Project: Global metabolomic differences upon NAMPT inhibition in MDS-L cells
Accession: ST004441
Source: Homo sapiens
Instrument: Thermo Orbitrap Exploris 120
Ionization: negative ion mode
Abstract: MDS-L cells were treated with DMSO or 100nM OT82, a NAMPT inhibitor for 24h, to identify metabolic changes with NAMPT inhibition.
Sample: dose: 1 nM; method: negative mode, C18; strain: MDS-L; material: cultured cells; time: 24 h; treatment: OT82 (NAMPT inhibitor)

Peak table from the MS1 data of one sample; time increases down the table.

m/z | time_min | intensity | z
315.218 | 2.09 | 5.5e4 | -
179.071 | 2.09 | 5.1e4 | -
371.084 | 2.09 | 4.2e4 | -
337.238 | 2.09 | 8.8e4 | -
423.331 | 2.09 | 7.9e4 | -
721.501 | 2.09 | 7.3e4 | -
199.134 | 2.09 | 5.2e4 | -
738.508 | 2.09 | 4.5e4 | -
337.166 | 2.09 | 4.0e4 | -
357.123 | 2.10 | 3.3e5 | -
229.145 | 2.10 | 3.0e5 | -
224.028 | 2.10 | 2.4e5 | -
757.915 | 2.10 | 1.1e5 | -
852.612 | 2.10 | 7.3e4 | -
327.218 | 2.10 | 6.8e4 | -
774.529 | 2.10 | 6.6e4 | -
241.145 | 2.10 | 6.0e4 | -
325.202 | 2.10 | 5.9e4 | -
319.177 | 2.10 | 4.3e4 | -
283.191 | 2.10 | 2.3e5 | -
812.545 | 2.10 | 2.1e5 | 1
838.561 | 2.10 | 1.4e5 | 1
805.580 | 2.10 | 1.3e5 | -
197.118 | 2.10 | 1.1e5 | -
359.262 | 2.10 | 1.1e5 | -
445.186 | 2.10 | 1.0e5 | -
764.523 | 2.10 | 9.9e4 | -
867.595 | 2.10 | 7.7e4 | -
99.009 | 2.10 | 7.4e4 | -
804.613 | 2.10 | 7.0e4 | -
859.534 | 2.10 | 6.8e4 | -
128.960 | 2.10 | 6.4e4 | -
131.035 | 2.10 | 6.3e4 | -
384.174 | 2.10 | 6.2e4 | -
688.492 | 2.10 | 4.4e4 | -
357.247 | 2.10 | 3.0e5 | -
810.529 | 2.10 | 2.3e5 | 1
836.544 | 2.10 | 2.3e5 | -
826.560 | 2.10 | 2.1e5 | -
761.581 | 2.10 | 1.8e5 | 1
842.588 | 2.10 | 1.4e5 | 1
802.561 | 2.10 | 1.4e5 | -
779.563 | 2.10 | 1.3e5 | -
426.315 | 2.10 | 1.3e5 | -
478.390 | 2.10 | 1.3e5 | -
212.075 | 2.10 | 9.3e4 | -
116.934 | 2.10 | 8.5e4 | -
346.177 | 2.10 | 8.1e4 | -
315.254 | 2.10 | 7.7e4 | -
219.088 | 2.10 | 6.9e4 | -
830.591 | 2.10 | 6.2e4 | -
339.182 | 2.10 | 6.0e4 | -
86.025 | 2.10 | 5.8e4 | -
769.535 | 2.10 | 5.3e4 | -
828.571 | 2.10 | 4.9e4 | -
379.244 | 2.10 | 4.2e4 | -
834.529 | 2.11 | 2.9e5 | -
377.201 | 2.11 | 1.3e5 | -
136.991 | 2.11 | 1.1e5 | -
447.170 | 2.11 | 1.0e5 | -
910.553 | 2.11 | 6.2e4 | -
299.223 | 2.11 | 5.5e4 | -
732.482 | 2.11 | 5.4e4 | -
303.181 | 2.11 | 5.3e4 | -
393.374 | 2.11 | 4.3e4 | -
389.218 | 2.11 | 4.0e4 | -
804.576 | 2.11 | 2.4e5 | -
375.257 | 2.11 | 1.3e5 | -
724.519 | 2.11 | 1.1e5 | -
758.417 | 2.11 | 8.7e4 | -
180.067 | 2.11 | 8.3e4 | -
501.111 | 2.11 | 6.6e4 | -
317.124 | 2.11 | 6.3e4 | -
191.108 | 2.12 | 2.6e5 | -
459.202 | 2.12 | 2.4e5 | -
287.186 | 2.12 | 2.3e5 | -
641.091 | 2.12 | 8.2e4 | -
475.265 | 2.12 | 7.8e4 | -
395.244 | 2.12 | 7.3e4 | -
97.041 | 2.12 | 6.0e4 | -
331.140 | 2.12 | 5.8e4 | -
358.123 | 2.12 | 5.1e4 | -
93.001 | 2.12 | 5.0e4 | -
461.239 | 2.12 | 4.8e4 | -
438.253 | 2.12 | 4.2e4 | -
455.276 | 2.12 | 3.8e4 | -
263.060 | 2.12 | 3.4e5 | -
436.283 | 2.12 | 1.6e5 | -
403.252 | 2.12 | 1.4e5 | -
909.550 | 2.12 | 9.1e4 | -
301.202 | 2.12 | 6.5e4 | -
253.144 | 2.12 | 6.2e4 | -
253.217 | 2.12 | 5.9e4 | -
122.025 | 2.12 | 5.7e4 | -
765.527 | 2.12 | 4.7e4 | -
195.139 | 2.13 | 1.6e5 | -
66.010 | 2.13 | 9.8e4 | -
134.035 | 2.13 | 5.9e4 | -
203.108 | 2.13 | 2.1e5 | -
223.134 | 2.13 | 1.7e5 | -
790.553 | 2.13 | 1.0e5 | -
429.191 | 2.13 | 7.4e4 | -
157.051 | 2.13 | 7.1e4 | -
330.292 | 2.13 | 5.1e4 | -
135.045 | 2.13 | 4.6e4 | -
866.592 | 2.14 | 1.3e5 | -
341.233 | 2.14 | 1.2e5 | -
297.207 | 2.14 | 1.0e5 | -
199.098 | 2.14 | 4.8e4 | -
371.084 | 2.14 | 4.4e4 | -
227.165 | 2.14 | 3.6e5 | -
469.293 | 2.14 | 2.0e5 | -
95.025 | 2.14 | 6.3e4 | -
205.123 | 2.14 | 5.6e4 | -
373.187 | 2.14 | 5.1e4 | -
213.077 | 2.14 | 4.9e4 | -
187.134 | 2.14 | 4.5e4 | -
249.150 | 2.14 | 2.2e5 | -
229.181 | 2.14 | 1.9e5 | -
137.036 | 2.14 | 6.0e4 | -
489.213 | 2.15 | 1.7e5 | -
219.103 | 2.15 | 1.5e5 | -
371.244 | 2.15 | 1.2e5 | -
367.358 | 2.15 | 8.3e4 | -
428.312 | 2.15 | 8.2e4 | -
372.138 | 2.15 | 6.3e4 | -
433.152 | 2.15 | 4.0e4 | -
448.175 | 2.15 | 3.1e5 | -
299.223 | 2.15 | 1.4e5 | -
404.328 | 2.15 | 1.0e5 | -
497.168 | 2.15 | 9.8e4 | -
345.283 | 2.15 | 7.5e4 | -
428.184 | 2.15 | 6.9e4 | -
367.198 | 2.15 | 5.2e4 | -
769.535 | 2.15 | 5.1e4 | -
469.282 | 2.16 | 3.4e5 | -
285.207 | 2.16 | 3.0e5 | -
464.315 | 2.16 | 6.5e4 | -
545.264 | 2.16 | 6.4e4 | -
378.302 | 2.16 | 6.4e4 | -
443.196 | 2.16 | 4.0e5 | 1
479.118 | 2.16 | 2.8e5 | -
535.413 | 2.16 | 1.4e5 | -
521.220 | 2.16 | 1.4e5 | -
845.611 | 2.16 | 1.2e5 | -
889.573 | 2.16 | 1.1e5 | -
541.305 | 2.16 | 9.3e4 | -
187.061 | 2.16 | 6.6e4 | -
862.555 | 2.16 | 6.1e4 | -
371.171 | 2.16 | 5.9e4 | -
539.326 | 2.16 | 4.8e4 | -
395.239 | 2.16 | 4.6e4 | -
723.517 | 2.17 | 3.0e5 | -
835.533 | 2.17 | 2.6e5 | -
225.111 | 2.17 | 2.5e5 | -
417.268 | 2.17 | 2.4e5 | -
132.900 | 2.17 | 1.9e5 | -
565.396 | 2.17 | 1.7e5 | -
427.182 | 2.17 | 1.7e5 | -
597.368 | 2.17 | 1.6e5 | -
368.219 | 2.17 | 1.5e5 | -
481.115 | 2.17 | 1.4e5 | -
503.163 | 2.17 | 1.3e5 | -
506.137 | 2.17 | 1.3e5 | -
435.278 | 2.17 | 1.2e5 | -
527.253 | 2.17 | 1.1e5 | -
489.147 | 2.17 | 1.1e5 | -
160.038 | 2.17 | 1.1e5 | -
387.239 | 2.17 | 1.0e5 | -
450.271 | 2.17 | 9.7e4 | -
631.516 | 2.17 | 9.7e4 | -
438.253 | 2.17 | 9.4e4 | -
373.135 | 2.17 | 7.4e4 | -
257.140 | 2.17 | 7.1e4 | -
714.508 | 2.17 | 6.9e4 | -
405.304 | 2.17 | 3.0e5 | -
451.291 | 2.17 | 2.7e5 | -
343.267 | 2.17 | 2.2e5 | -
748.529 | 2.17 | 2.1e5 | -
256.236 | 2.17 | 1.8e5 | -
411.234 | 2.17 | 1.7e5 | -
381.195 | 2.17 | 1.6e5 | -
720.498 | 2.17 | 1.5e5 | -
136.863 | 2.17 | 1.3e5 | -
243.160 | 2.17 | 1.3e5 | -
604.462 | 2.17 | 1.2e5 | -
816.532 | 2.17 | 9.6e4 | -
285.083 | 2.17 | 8.3e4 | -
136.893 | 2.17 | 8.1e4 | -
913.580 | 2.17 | 7.7e4 | -
688.493 | 2.17 | 7.7e4 | -
146.035 | 2.17 | 7.5e4 | -
217.108 | 2.17 | 6.7e4 | -
358.250 | 2.17 | 5.3e4 | -
498.263 | 2.18 | 1.9e5 | -
167.144 | 2.18 | 1.7e5 | -
169.123 | 2.18 | 1.6e5 | -
187.098 | 2.18 | 1.1e5 | -
137.892 | 2.18 | 1.1e5 | -
329.233 | 2.18 | 9.7e4 | -
385.260 | 2.18 | 9.4e4 | -
587.239 | 2.18 | 7.4e4 | -
327.181 | 2.18 | 6.6e4 | -
481.302 | 2.18 | 6.5e4 | -
387.275 | 2.18 | 6.3e4 | -
377.299 | 2.18 | 4.0e5 | -
253.181 | 2.18 | 1.7e5 | -
455.267 | 2.18 | 1.2e5 | -
363.185 | 2.18 | 1.0e5 | -
213.077 | 2.18 | 6.1e4 | -
241.145 | 2.18 | 5.7e4 | -
403.325 | 2.19 | 3.0e5 | -
277.181 | 2.19 | 2.3e5 | -
413.166 | 2.19 | 1.4e5 | -
350.237 | 2.19 | 9.1e4 | -
397.226 | 2.19 | 6.6e4 | -
418.271 | 2.19 | 5.7e4 | -
912.568 | 2.19 | 4.6e4 | -
194.082 | 2.19 | 3.0e5 | -
339.236 | 2.19 | 1.6e5 | -
219.088 | 2.19 | 1.2e5 | -
308.198 | 2.19 | 1.2e5 | -
227.202 | 2.19 | 1.2e5 | -
549.290 | 2.19 | 8.9e4 | -
795.551 | 2.19 | 8.1e4 | -
495.318 | 2.19 | 7.2e4 | -
391.270 | 2.19 | 6.9e4 | -
852.612 | 2.19 | 5.5e4 | -
473.385 | 2.19 | 3.3e5 | 1
509.261 | 2.19 | 2.3e5 | 1
412.170 | 2.19 | 2.2e5 | -
447.172 | 2.19 | 2.1e5 | -
421.299 | 2.19 | 1.6e5 | -
421.263 | 2.19 | 1.4e5 | -
768.531 | 2.19 | 1.3e5 | -
405.268 | 2.19 | 1.2e5 | -
354.203 | 2.19 | 1.2e5 | -
289.087 | 2.19 | 1.1e5 | -
384.177 | 2.19 | 1.1e5 | -
307.205 | 2.19 | 9.4e4 | -
297.171 | 2.19 | 8.6e4 | -
180.957 | 2.19 | 8.2e4 | -
343.231 | 2.19 | 7.3e4 | -
687.578 | 2.19 | 7.2e4 | -
229.108 | 2.19 | 6.7e4 | -
408.269 | 2.20 | 3.0e5 | -
579.357 | 2.20 | 1.8e5 | -
361.278 | 2.20 | 1.7e5 | -
611.402 | 2.20 | 1.7e5 | 1
653.358 | 2.20 | 1.2e5 | -
405.286 | 2.20 | 1.1e5 | -
580.339 | 2.20 | 9.0e4 | -
452.295 | 2.20 | 8.8e4 | -
409.262 | 2.20 | 8.8e4 | -
271.119 | 2.20 | 8.4e4 | -
174.887 | 2.20 | 8.0e4 | -
317.124 | 2.20 | 6.8e4 | -
355.249 | 2.20 | 6.4e4 | -
221.082 | 2.20 | 5.8e4 | -
299.150 | 2.20 | 4.3e4 | -
117.056 | 2.20 | 5.0e4 | -
617.482 | 2.21 | 1.5e5 | -
146.908 | 2.21 | 9.6e4 | -
122.025 | 2.21 | 6.0e4 | -
289.129 | 2.21 | 5.9e4 | -
301.129 | 2.21 | 5.9e4 | -
329.161 | 2.21 | 5.2e4 | -
352.202 | 2.21 | 3.2e5 | -
418.344 | 2.21 | 2.0e5 | -
407.283 | 2.21 | 1.3e5 | -
91.022 | 2.21 | 1.1e5 | -
438.253 | 2.21 | 6.1e4 | -
590.267 | 2.21 | 5.6e4 | -
426.877 | 2.22 | 4.0e5 | -
311.223 | 2.22 | 2.9e5 | -
426.187 | 2.22 | 2.9e5 | 1
488.895 | 2.22 | 2.1e5 | -
490.892 | 2.22 | 1.8e5 | -
432.868 | 2.22 | 1.8e5 | -
476.876 | 2.22 | 1.2e5 | -
474.879 | 2.22 | 1.2e5 | -
393.374 | 2.22 | 9.6e4 | -
309.207 | 2.22 | 8.5e4 | -
269.249 | 2.22 | 8.0e4 | -
217.108 | 2.22 | 5.4e4 | -
269.212 | 2.22 | 3.8e5 | -
351.231 | 2.22 | 2.4e5 | -
729.178 | 2.22 | 1.9e5 | -
318.905 | 2.22 | 1.9e5 | -
316.908 | 2.22 | 1.3e5 | -
92.928 | 2.22 | 1.0e5 | -
311.296 | 2.22 | 9.4e4 | -
580.360 | 2.22 | 7.3e4 | -
155.866 | 2.22 | 6.1e4 | -
391.287 | 2.23 | 3.2e5 | 1
342.153 | 2.23 | 2.6e5 | -
145.051 | 2.23 | 1.9e5 | -
448.167 | 2.23 | 1.5e5 | -
169.834 | 2.23 | 1.1e5 | -
153.869 | 2.23 | 9.9e4 | -
794.547 | 2.23 | 9.5e4 | -
243.087 | 2.23 | 9.1e4 | -
466.848 | 2.23 | 8.9e4 | -
397.093 | 2.23 | 6.4e4 | -
491.870 | 2.23 | 5.9e4 | -
135.895 | 2.23 | 3.4e5 | -
293.153 | 2.23 | 2.8e5 | -
155.874 | 2.23 | 2.0e5 | -
317.131 | 2.23 | 1.9e5 | -
419.283 | 2.23 | 1.8e5 | -
615.502 | 2.23 | 1.4e5 | -
472.258 | 2.23 | 1.3e5 | -
119.035 | 2.23 | 6.1e4 | -
245.845 | 2.23 | 6.0e4 | -
641.358 | 2.23 | 4.0e5 | 1
841.503 | 2.23 | 1.9e5 | -
513.435 | 2.23 | 1.8e5 | -
450.271 | 2.23 | 1.2e5 | -
464.850 | 2.23 | 1.1e5 | -
81.035 | 2.23 | 1.0e5 | -
746.168 | 2.23 | 9.0e4 | 1
99.045 | 2.23 | 8.8e4 | -
343.177 | 2.23 | 8.5e4 | -
253.217 | 2.23 | 7.0e4 | -
343.249 | 2.23 | 6.6e4 | -
297.280 | 2.24 | 2.4e5 | -
223.028 | 2.24 | 2.2e5 | -
719.149 | 2.24 | 2.2e5 | -
136.863 | 2.24 | 2.2e5 | -
240.059 | 2.24 | 1.2e5 | -
346.260 | 2.24 | 1.2e5 | -
712.988 | 2.24 | 1.1e5 | -
889.573 | 2.24 | 1.0e5 | -
601.451 | 2.24 | 9.6e4 | -
731.176 | 2.24 | 9.6e4 | -
536.406 | 2.24 | 8.9e4 | -
838.559 | 2.24 | 8.3e4 | -
423.145 | 2.24 | 7.6e4 | -
501.110 | 2.24 | 7.3e4 | -
349.055 | 2.24 | 1.3e5 | -
355.153 | 2.24 | 1.1e5 | -
813.548 | 2.24 | 8.6e4 | -
612.386 | 2.24 | 7.5e4 | -
417.172 | 2.24 | 7.3e4 | -
859.534 | 2.24 | 6.2e4 | -
811.532 | 2.24 | 5.7e4 | -
166.040 | 2.25 | 2.3e5 | -
720.149 | 2.25 | 1.9e5 | -
284.268 | 2.25 | 1.6e5 | -
149.010 | 2.25 | 1.5e5 | -
281.249 | 2.25 | 1.2e5 | -
749.532 | 2.25 | 1.2e5 | -
730.179 | 2.25 | 1.2e5 | -
724.519 | 2.25 | 1.2e5 | -
241.217 | 2.25 | 1.1e5 | -
597.021 | 2.25 | 9.5e4 | -
199.061 | 2.25 | 9.4e4 | -
259.082 | 2.25 | 9.3e4 | -
722.146 | 2.25 | 8.5e4 | -
393.312 | 2.25 | 7.5e4 | -
539.326 | 2.25 | 6.8e4 | -
590.267 | 2.25 | 6.8e4 | -
594.882 | 2.25 | 5.8e4 | -
867.518 | 2.25 | 3.3e5 | -
868.521 | 2.25 | 3.0e5 | -
307.201 | 2.25 | 1.7e5 | -
611.037 | 2.25 | 1.5e5 | -
298.156 | 2.25 | 1.4e5 | -
862.553 | 2.25 | 1.3e5 | -
379.244 | 2.25 | 1.3e5 | -
685.463 | 2.25 | 1.1e5 | -
699.980 | 2.25 | 1.0e5 | -
470.286 | 2.25 | 1.0e5 | -
325.238 | 2.25 | 9.5e4 | -
844.607 | 2.25 | 9.3e4 | -
746.513 | 2.25 | 9.0e4 | -
227.015 | 2.25 | 7.8e4 | -
301.129 | 2.25 | 6.8e4 | -
612.404 | 2.25 | 5.3e4 | -
477.344 | 2.26 | 3.8e5 | 1
888.569 | 2.26 | 2.9e5 | -
253.142 | 2.26 | 1.7e5 | -
711.479 | 2.26 | 1.5e5 | 2
527.253 | 2.26 | 1.2e5 | -
579.412 | 2.26 | 1.1e5 | -
327.180 | 2.26 | 9.8e4 | -
245.067 | 2.26 | 8.8e4 | -
134.047 | 2.26 | 6.3e4 | -
481.115 | 2.26 | 5.7e4 | -
161.914 | 2.26 | 2.9e5 | -
344.175 | 2.26 | 1.9e5 | -
463.166 | 2.26 | 1.8e5 | -
367.270 | 2.26 | 9.7e4 | -
405.286 | 2.26 | 8.6e4 | -
702.597 | 2.26 | 7.1e4 | -
266.151 | 2.27 | 2.4e5 | -
96.970 | 2.27 | 2.3e5 | -
401.141 | 2.27 | 1.8e5 | -
698.471 | 2.27 | 1.4e5 | 2
388.155 | 2.27 | 1.3e5 | -
